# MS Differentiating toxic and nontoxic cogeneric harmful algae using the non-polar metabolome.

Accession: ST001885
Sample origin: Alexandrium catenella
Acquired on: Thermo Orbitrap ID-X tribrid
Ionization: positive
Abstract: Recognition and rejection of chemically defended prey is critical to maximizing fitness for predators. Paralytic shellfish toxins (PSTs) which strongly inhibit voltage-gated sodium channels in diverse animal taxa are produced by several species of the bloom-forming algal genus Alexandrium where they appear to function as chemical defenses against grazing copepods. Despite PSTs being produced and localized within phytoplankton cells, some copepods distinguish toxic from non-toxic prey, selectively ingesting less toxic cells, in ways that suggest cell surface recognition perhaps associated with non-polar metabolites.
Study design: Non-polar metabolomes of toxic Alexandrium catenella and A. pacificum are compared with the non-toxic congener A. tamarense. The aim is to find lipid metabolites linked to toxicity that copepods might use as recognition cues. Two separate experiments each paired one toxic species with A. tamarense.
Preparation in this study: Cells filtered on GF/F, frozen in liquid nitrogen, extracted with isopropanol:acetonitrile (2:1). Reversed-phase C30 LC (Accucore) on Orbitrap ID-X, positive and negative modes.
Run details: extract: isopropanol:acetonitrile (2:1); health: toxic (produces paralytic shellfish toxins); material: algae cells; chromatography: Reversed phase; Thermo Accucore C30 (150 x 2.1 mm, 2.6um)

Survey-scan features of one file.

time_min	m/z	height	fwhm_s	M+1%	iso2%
6.78	1044.823	5.5e5	2	-	-
6.78	654.567	5.4e5	3	-	-
6.78	939.726	5.4e5	2	-	-
6.78	983.753	4.3e5	4	-	-
6.79	906.740	2.4e6	3	54	25
6.79	978.755	2.2e6	3	53	25
6.79	1797.303	1.8e6	3	123	84
6.79	371.316	1.6e6	47	-	-
6.79	1828.376	9.4e5	2	-	-
6.79	834.713	9.0e5	3	68	-
6.79	906.719	9.0e5	9	77	-
6.79	924.767	7.4e5	5	-	-
6.79	844.645	6.7e5	2	48	-
6.79	830.685	6.1e5	2	-	-
6.79	1004.792	5.6e5	4	-	-
6.79	884.733	4.5e5	4	-	-
6.79	939.783	4.4e5	3	-	-
6.80	988.739	3.3e6	4	95	-
6.80	920.677	3.1e6	4	61	-
6.80	1852.274	2.0e6	3	122	80
6.80	854.687	2.0e6	4	66	-
6.80	918.740	1.9e6	3	71	-
6.80	973.702	1.5e6	2	-	-
6.80	992.770	1.3e6	3	47	-
6.80	924.730	1.3e6	7	-	-
6.80	856.703	1.3e6	6	75	-
6.80	766.656	1.3e6	3	60	-
6.80	974.723	1.2e6	4	87	-
6.80	647.459	8.5e5	4	-	-
6.80	942.739	8.0e5	10	66	-
6.80	954.609	7.6e5	4	-	-
6.80	740.640	7.5e5	3	68	-
6.80	1824.322	7.4e5	3	-	-
6.80	641.457	7.2e5	3	-	-
6.80	877.733	6.7e5	4	-	-
6.80	1216.933	5.9e5	6	81	-
6.80	1003.836	5.2e5	8	-	-
6.80	829.675	4.9e5	9	-	-
6.80	940.828	4.5e5	3	-	-
6.80	975.748	1.8e6	8	-	-
6.80	1333.916	1.3e6	4	45	-
6.80	988.818	9.7e5	8	69	-
6.80	944.754	8.2e5	5	92	-
6.80	874.713	7.9e5	9	50	-
6.80	969.759	7.0e5	9	-	-
6.80	1005.619	6.3e5	5	-	-
6.80	587.410	4.0e5	3	-	-
6.81	951.748	2.3e6	6	-	-
6.81	508.545	2.1e6	4	45	-
6.81	915.749	1.6e6	3	-	-
6.81	914.746	1.5e6	3	-	-
6.81	931.701	1.2e6	4	-	-
6.81	996.822	8.6e5	3	-	-
6.81	917.579	8.3e5	2	-	-
6.81	954.776	7.6e5	6	58	-
6.81	595.650	7.4e5	2	-	-
6.81	958.692	6.3e5	4	-	-
6.81	917.726	6.2e5	4	-	-
6.81	854.745	5.1e5	3	-	-
6.81	925.770	4.9e5	8	-	-
6.81	880.703	3.8e5	6	-	-
6.82	1232.964	2.5e6	3	79	35
6.82	1149.758	1.1e6	3	86	48
6.82	953.605	9.5e5	5	-	-
6.82	898.714	7.2e5	12	62	-
6.82	992.755	6.5e5	4	-	-
6.82	885.718	5.1e5	3	-	-
6.82	1014.776	4.3e5	3	-	-
6.82	680.480	3.8e5	18	-	-
6.82	848.697	3.8e5	4	-	-
6.83	994.771	3.1e6	4	-	-
6.83	887.568	3.0e6	3	56	18
6.83	976.760	2.0e6	5	53	-
6.83	958.749	1.8e6	6	80	24
6.83	860.632	1.3e6	4	89	-
6.83	1008.765	1.1e6	4	74	-
6.83	847.646	9.4e5	4	57	-
6.83	925.733	9.4e5	7	-	-
6.83	1628.119	8.9e5	3	-	-
6.83	1104.880	6.5e5	3	76	-
6.83	964.761	5.6e5	5	-	-
6.83	979.700	5.6e5	6	-	-
6.83	372.319	5.0e5	8	-	-
6.83	987.770	4.6e5	14	-	-
6.83	1020.823	4.5e5	3	-	-
6.84	1044.771	4.0e6	4	59	20
6.84	950.744	3.1e6	6	-	-
6.84	1216.065	1.9e6	3	83	26
6.84	579.535	1.1e6	3	-	-
6.84	1021.791	9.3e5	6	59	-
6.84	1090.865	9.3e5	4	67	-
6.84	1534.170	7.3e5	2	115	86
6.84	996.777	7.1e5	3	-	-
6.84	764.640	6.8e5	3	-	-
6.84	1627.115	5.4e5	3	-	-
6.84	971.774	4.9e5	8	-	-
6.84	1285.016	4.8e5	3	-	-
6.84	751.562	4.4e5	27	-	-
6.85	537.572	4.3e6	4	45	-
6.85	1007.289	2.4e6	3	96	69
